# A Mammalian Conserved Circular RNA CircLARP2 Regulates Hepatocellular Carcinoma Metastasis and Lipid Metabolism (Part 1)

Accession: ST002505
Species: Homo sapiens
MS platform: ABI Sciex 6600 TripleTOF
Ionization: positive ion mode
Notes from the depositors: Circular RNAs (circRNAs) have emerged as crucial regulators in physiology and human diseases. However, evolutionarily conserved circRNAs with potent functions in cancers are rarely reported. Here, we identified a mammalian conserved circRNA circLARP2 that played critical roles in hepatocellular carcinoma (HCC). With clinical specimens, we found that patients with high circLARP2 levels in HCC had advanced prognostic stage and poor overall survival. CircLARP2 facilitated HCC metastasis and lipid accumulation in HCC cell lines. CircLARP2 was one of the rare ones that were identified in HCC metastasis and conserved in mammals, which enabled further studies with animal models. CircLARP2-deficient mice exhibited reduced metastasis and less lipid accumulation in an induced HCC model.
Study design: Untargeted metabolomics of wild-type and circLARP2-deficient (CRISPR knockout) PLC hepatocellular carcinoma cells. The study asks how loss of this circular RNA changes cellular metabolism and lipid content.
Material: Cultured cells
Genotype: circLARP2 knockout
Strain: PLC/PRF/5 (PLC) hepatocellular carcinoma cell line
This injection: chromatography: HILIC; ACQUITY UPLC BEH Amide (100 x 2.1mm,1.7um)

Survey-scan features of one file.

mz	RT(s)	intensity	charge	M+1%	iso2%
770.134	383	3.1e3	1	28	-
317.181	383	2.8e3	-	-	-
206.054	383	2.7e3	-	-	-
911.143	383	2.6e3	-	-	-
227.112	383	2.4e3	-	-	-
437.075	383	2.4e3	-	-	-
754.163	384	1.3e4	1	28	-
991.200	384	7.0e3	1	28	-
132.076	384	5.6e3	-	-	-
446.269	384	5.0e3	1	26	-
615.579	384	3.9e3	-	-	-
626.080	384	3.3e3	-	-	-
495.142	384	2.8e3	-	-	-
206.055	384	2.4e3	-	-	-
1007.174	384	2.1e3	-	-	-
349.147	384	2.0e3	-	-	-
343.159	385	1.3e4	1	19	-
513.035	385	1.2e4	1	13	12
176.991	385	9.7e3	-	-	-
712.115	385	9.5e3	1	20	-
276.000	385	9.2e3	-	-	-
965.121	385	7.8e3	1	30	-
949.149	385	6.4e3	-	-	-
690.132	385	3.8e3	-	-	-
723.108	385	3.2e3	-	-	-
752.075	385	2.6e3	-	-	-
371.237	385	2.6e3	-	-	-
731.097	385	2.3e3	-	-	-
1150.296	385	2.2e3	2	69	-
810.073	385	2.1e3	-	-	-
443.089	385	2.1e3	-	-	-
1150.047	385	2.1e3	2	124	-
254.018	385	2.0e4	-	-	-
431.117	385	1.7e4	-	-	-
475.078	385	1.6e4	1	12	-
453.097	385	1.1e4	1	13	-
617.261	385	7.6e3	1	28	-
702.902	385	3.7e3	2	76	-
1003.079	385	3.7e3	1	33	26
98.983	385	3.2e3	-	-	-
